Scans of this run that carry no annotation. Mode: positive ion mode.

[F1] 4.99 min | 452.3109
strong (>30%): 194.1172 242.1748 259.2012 452.3160
medium (5-30%): 114.0910 129.0908 146.1169 152.1067 176.1066 193.1334 208.1328 227.1750 228.1591 241.1908 306.2171 307.2002 321.2148 339.2750 420.2836
weak (<5%): 96.0797 166.1216 166.1581 207.1488 209.1641 210.1490 226.1915 245.1861 320.2356 321.1834 322.2523 355.2638 434.3024 434.3560 435.3321

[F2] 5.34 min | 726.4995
strong (>30%): 114.0913 210.1494 228.1596 242.1753 340.2635 341.2455 355.2573 372.2888 454.3286 468.3470 581.4337
medium (5-30%): 74.9835 80.9255 139.1431 177.8860 199.9068 312.2517 336.7815 365.7328 377.0732 425.7676 427.0341 574.8587 581.2814 586.3974 591.9115 651.7000 720.2718

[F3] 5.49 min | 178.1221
strong (>30%): 178.1220
medium (5-30%): 96.0803

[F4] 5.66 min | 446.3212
strong (>30%): 114.0908
medium (5-30%): 115.0934 146.1160 220.1091 228.1569 242.1737
weak (<5%): 80.9284 81.0634 81.9691 91.0130 101.8630 104.0620 119.0247 128.0147 194.1159 254.9096 291.7596 305.2210 322.1519 356.1916 428.1675

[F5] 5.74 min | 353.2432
strong (>30%): 208.1326 353.2453
medium (5-30%): 95.0486 96.0803 114.0909 146.1171 207.1489 242.1744 321.2164
weak (<5%): 129.0903 180.1380 190.1230 191.1060 255.0851 269.1890 275.1265 283.0938 285.1822 335.1483 335.2318

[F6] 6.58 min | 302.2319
strong (>30%): 213.1109 282.0111 290.0139
medium (5-30%): 69.8938 79.9868 86.0161 93.8851 121.1297 133.8677 158.1516 173.8296 228.2396 291.0174 300.0927

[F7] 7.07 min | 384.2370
strong (>30%): 114.0908 146.1170 161.0954 189.0902 384.2389
medium (5-30%): 129.0907 133.1002 163.1104 179.1060 193.1214 207.1008 221.1163 334.1990
weak (<5%): 60.0019 60.0048 64.0228 67.0538 71.9948 78.0626 85.0651 94.1012 119.0853 135.1159 143.0851 144.0822 147.0796 151.1106 161.7992 239.1263 282.7372 285.0128 291.7842 320.1844 352.2125 359.6712 366.2287

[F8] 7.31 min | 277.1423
strong (>30%): 123.0411 277.1407
medium (5-30%): 163.0726 165.0517 217.1216 259.1684
weak (<5%): 95.0849 109.0642 109.1007 120.0540 121.0622 121.1005 123.0799 123.1162 133.1009 137.0589 137.0956 149.0958 151.0747 151.1114 163.1110 173.1318 175.1116 177.0885 181.0853 189.1269 203.1059 217.0852 217.1578 219.1369 231.1374 231.1734 235.1311 235.1673 241.1575 259.1316

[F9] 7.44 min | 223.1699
strong (>30%): 109.1006 149.0955 159.1162 161.1318 163.1112 163.1474 165.1268 177.1267 205.1579
medium (5-30%): 95.0849 107.0849 109.0641 111.0798 113.0592 119.0850 121.1006 123.0798 123.1162 135.0798 135.1162 137.0954 145.1005 147.1162 149.1318 151.1113 163.0750 167.1061 177.1630 181.1214 181.1584 187.1474 191.1059 195.1159 195.1366 205.1217 217.0641

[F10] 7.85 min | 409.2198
strong (>30%): 409.2173
medium (5-30%): 109.1007 123.0799 137.0957 165.0898 193.0834 267.1201 321.2042 347.2197 347.2568 349.1995 391.2092 391.2485
weak (<5%): 95.0852 97.0642 109.0645 113.0594 114.0909 121.1008 123.0411 139.0748 151.0744 179.0670 179.1060 181.0848 193.1207 195.1009 207.0986 221.1153 223.0934 235.1307 239.0885 251.1261 265.1401 349.1632 373.1989

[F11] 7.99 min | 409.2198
strong (>30%): 409.2169
medium (5-30%): 109.0646 123.0413 123.0799 165.0897 193.0836 321.2045 347.2192 347.2570 363.2528 391.2086 391.2479
weak (<5%): 95.0851 97.0645 109.1006 111.0799 113.0592 114.0908 121.1008 137.0583 137.0956 139.0746 151.0746 153.0909 167.0686 179.1053 181.0842 195.1002 207.1000 209.0780 209.1158 223.0939 251.1247 265.1417 321.2405 349.2020

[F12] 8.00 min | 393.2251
strong (>30%): 393.2266
medium (5-30%): 114.0909 193.0832 375.2155
weak (<5%): 109.0645 109.1008 121.1005 123.0412 123.0801 137.0956 139.0751 163.0735 179.1063 181.0835 203.0426 207.0999 209.0777 221.1149 235.0939 235.1298 237.1096 249.1091 249.1456 279.1179 279.1563 305.2093 305.2452 329.2105 331.2252 333.1683 333.2043 335.1838 347.2198 357.2058 375.1789 375.2524

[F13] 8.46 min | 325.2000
strong (>30%): 195.1011 223.0959 247.1687 255.1219 293.1743 307.1889 325.2026
medium (5-30%): 95.0850 97.0643 99.0801 107.0851 109.0644 109.1007 113.0592 121.1008 123.0800 123.1165 127.1112 135.1164 137.0957 137.1323 163.1110 167.1061 180.1011 191.1061 210.1848 221.1524 261.1842 265.1791 275.1636 275.1992 279.1951 279.2309 289.1788 289.2147 307.2253

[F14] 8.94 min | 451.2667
strong (>30%): 451.2652
medium (5-30%): 389.2621 389.3041
weak (<5%): 109.0640 109.1005 114.0909 121.1005 123.0412 123.0801 123.1162 137.0958 165.0898 179.0676 193.0833 194.1168 195.1007 207.1003 207.1347 208.1322 221.1145 223.0933 235.1303 237.1091 239.0879 251.1236 265.1398 279.1543 305.2086 307.1880 337.1620 347.2569 363.2508 391.2079 391.2467 433.2466 433.3022

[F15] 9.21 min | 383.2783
strong (>30%): 383.2812
medium (5-30%): 95.0854 109.1010 123.0803 137.0954 155.1062 347.1842 347.2211 365.2126
weak (<5%): 54.9411 80.9691 83.1144 98.8778 119.1300 134.1461 147.0792 149.1320 171.9759 179.9877 181.2259 196.8681 233.9525 234.9158 241.1241 293.1396 304.8305 318.3352

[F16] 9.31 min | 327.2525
strong (>30%): 327.2551
medium (5-30%): 69.0697 81.0692 83.0848 95.0850 107.0852 109.0645 109.1006 111.0801 113.0594 119.0849 121.1008 123.0799 123.1164 125.0953 133.1007 135.1166 137.0959 139.0751 147.1167 149.1321 151.1117 159.1168 161.1321 163.1486 173.1322 235.1680 249.1840 259.1696 263.2004 267.1373 267.1734 277.1800 309.1499 309.1847 310.3103

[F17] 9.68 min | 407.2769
strong (>30%): 407.2780
weak (<5%): 95.0851 107.0850 109.1007 121.1007 123.0801 123.1163 125.0206 133.1010 135.1163 137.0957 137.1321 149.0950 149.1320 151.1114 161.1321 163.1478 165.0891 169.0470 179.0673 179.1051 193.0833 195.0990 209.1147 223.0933 223.1292 235.1302 277.1778 319.2250 347.2196 347.2565 349.2350 371.2959 375.2518 389.2732 389.3032

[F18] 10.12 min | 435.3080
strong (>30%): 435.3122
weak (<5%): 81.0697 95.0851 107.0849 109.0645 109.1009 121.1010 123.0801 123.1165 125.0207 125.0960 133.1013 135.1165 137.0960 137.1324 149.1325 151.1125 151.1478 163.1469 179.0677 193.0851 207.0993 207.1359 209.0784 221.1505 251.1610 333.2416 347.2572 361.2731 361.3118 375.2512 375.2900 377.2667 391.2810 403.2841 417.3001

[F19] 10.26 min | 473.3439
strong (>30%): 473.3392
weak (<5%): 95.0855 107.0854 109.0645 109.1010 111.0801 113.0595 119.0855 121.1009 123.0799 123.1163 125.0957 135.0797 135.1165 137.0958 139.0749 147.1165 149.0959 149.1322 151.1108 151.1475 159.1167 161.1322 163.1113 175.1117 177.1268 191.1056 203.1055 221.1150 235.1303 317.1734 319.1904 359.2202 385.3080 411.3234 455.3116

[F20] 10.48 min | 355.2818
strong (>30%): 355.2809
weak (<5%): 127.1114

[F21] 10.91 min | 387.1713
strong (>30%): 331.1086 387.1709
medium (5-30%): 275.0461
weak (<5%): 57.0705 109.1008 114.0908 242.1750 349.1189 372.1356

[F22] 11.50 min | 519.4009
strong (>30%): 519.4021
weak (<5%): 199.1112 264.1928 281.2952 459.3391 487.4260

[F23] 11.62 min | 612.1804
strong (>30%): 91.0568 167.0548 239.0942 299.0609 301.0584 355.0687 356.0692 357.0667
medium (5-30%): 114.0728 149.0443 168.0547 169.0512 221.0839 240.0947 241.0910 268.9773 270.9746 285.0084 286.0085 287.0096 288.9857 300.0614 303.0191 304.0192 305.0179 346.9724 373.0790 374.0809 375.0765 417.0332 418.9937 420.9919
weak (<5%): 93.0537 223.0791 344.9760 419.9944

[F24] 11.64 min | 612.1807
strong (>30%): 91.0569 167.0550 239.0943 299.0608 301.0585 355.0689 356.0695 357.0667
medium (5-30%): 114.0729 149.0445 169.0514 221.0831 240.0952 241.0913 268.9771 270.9748 285.0085 286.0092 287.0103 288.9865 300.0612 303.0192 304.0202 305.0183 344.9759 346.9742 373.0790 374.0800 375.0773 417.0336 418.9949 419.9951 420.9911
weak (<5%): 93.0535 168.0552 286.9865

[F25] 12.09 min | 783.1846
strong (>30%): 783.1844
medium (5-30%): 781.1860
weak (<5%): 86.9083 87.0192 87.0248 112.8393 127.1205 322.9911 499.2748 767.1696

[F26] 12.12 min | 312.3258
strong (>30%): 312.3269
weak (<5%): 53.0044 57.0412 70.0564 82.0628 84.0738 110.9358 190.9121 216.2644 223.1534 250.1906 297.1644

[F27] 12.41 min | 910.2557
strong (>30%): 91.0567 167.0547 225.0423 239.0941 240.0951 241.0910 299.0610 300.0615 301.0585 355.0697 357.0676 359.0268 360.0276 361.0250 362.0253
medium (5-30%): 114.0729 149.0445 168.0555 169.0517 221.0843 226.0433 227.0213 227.0373 285.0105 286.0113 302.0618 303.0593 346.9748 356.0694 358.0707 363.0258 373.0827 374.0835 375.0806 419.9989 420.9934

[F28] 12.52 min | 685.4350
strong (>30%): 685.4329
weak (<5%): 670.4094

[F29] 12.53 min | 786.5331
strong (>30%): 786.5342
medium (5-30%): 91.0954 91.8927 110.9152 199.0572 251.8419 284.2973 320.9190 358.1266 371.3051 414.9758 445.7619 484.9512 531.1633 594.4109 601.0217 643.9656
weak (<5%): 79.0846 81.0277 124.0866 157.9582 172.0110 198.8477

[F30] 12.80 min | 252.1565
strong (>30%): 252.1557
weak (<5%): 56.9215 59.0318 63.0389 63.8962 66.9915 80.0477 98.0588 155.9720 168.0805 181.0640 185.1990 209.1320 216.8938 223.1473 237.1638

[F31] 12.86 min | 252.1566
strong (>30%): 252.1559
weak (<5%): 53.9802 71.0283 81.1014 108.9012 133.9509 172.9176 189.0336 209.1310 226.8621 237.1617

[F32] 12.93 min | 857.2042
strong (>30%): 857.2031
weak (<5%): 95.1325 148.8994 156.8630 175.7897 274.9444 448.6662 464.1527 584.4125 586.7857 700.5182 855.2084

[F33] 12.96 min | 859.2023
strong (>30%): 859.2013
weak (<5%): 55.0022 65.0486 71.0230 77.0643 80.9466 81.1150 125.1394 149.0745 156.9260 182.2110 208.7704 232.0276 250.0637 314.9200 501.0843 561.9978

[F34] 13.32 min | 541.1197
strong (>30%): 541.1187
medium (5-30%): 57.0634 80.9335 90.0397 139.0027 198.1994 277.7626 314.3597 499.7030 530.0674

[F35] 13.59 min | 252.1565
strong (>30%): 252.1555
weak (<5%): 64.9792 94.0831 96.0524 100.0138 120.9874 126.8583 154.0731 190.8159 209.1326 223.1482 227.0318 234.0382 237.1645

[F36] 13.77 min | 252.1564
strong (>30%): 252.1556
weak (<5%): 63.0381 209.1317 223.1467 234.0382 237.1624

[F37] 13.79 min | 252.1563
strong (>30%): 252.1558
weak (<5%): 154.0718 209.1317 223.1476 237.1616

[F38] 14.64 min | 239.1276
strong (>30%): 179.1063 181.0856 221.1164 239.1238
medium (5-30%): 89.0592 99.0434 101.0591 109.0644 109.1008 111.0434 111.0795 113.0589 121.1009 123.0798 133.0857 133.1004 135.1168 137.0956 151.0742 151.1111 161.0952 161.1321 163.1107 165.0907 169.0857 175.1107 179.0704 179.1420 193.0844 193.1214 197.1163 203.1055 203.1422 207.1010 221.0803 221.1525

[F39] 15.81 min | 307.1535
strong (>30%): 307.1549
medium (5-30%): 123.0798 135.0799 139.0737 151.0744 163.0738 167.0697 173.0958 175.0760 175.1125 177.1272 179.1053 201.0901 201.1268 205.1215 215.1064 217.1221 219.1002 229.0853 229.1211 233.1171 233.1528 243.1003 243.1368 245.1540 247.0964 247.1325 261.1112 261.1479 271.0944 271.1320 271.1675 289.1075 289.1439 289.1790 289.2158

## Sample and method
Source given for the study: environmental samples
MS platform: Q Exactive
Material: deep seawater dissolved organic matter
Setting: GOSHIP cruise, Pacific, deep water (>500 m)
Dataset: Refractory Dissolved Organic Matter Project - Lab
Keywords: dissolved organic matter
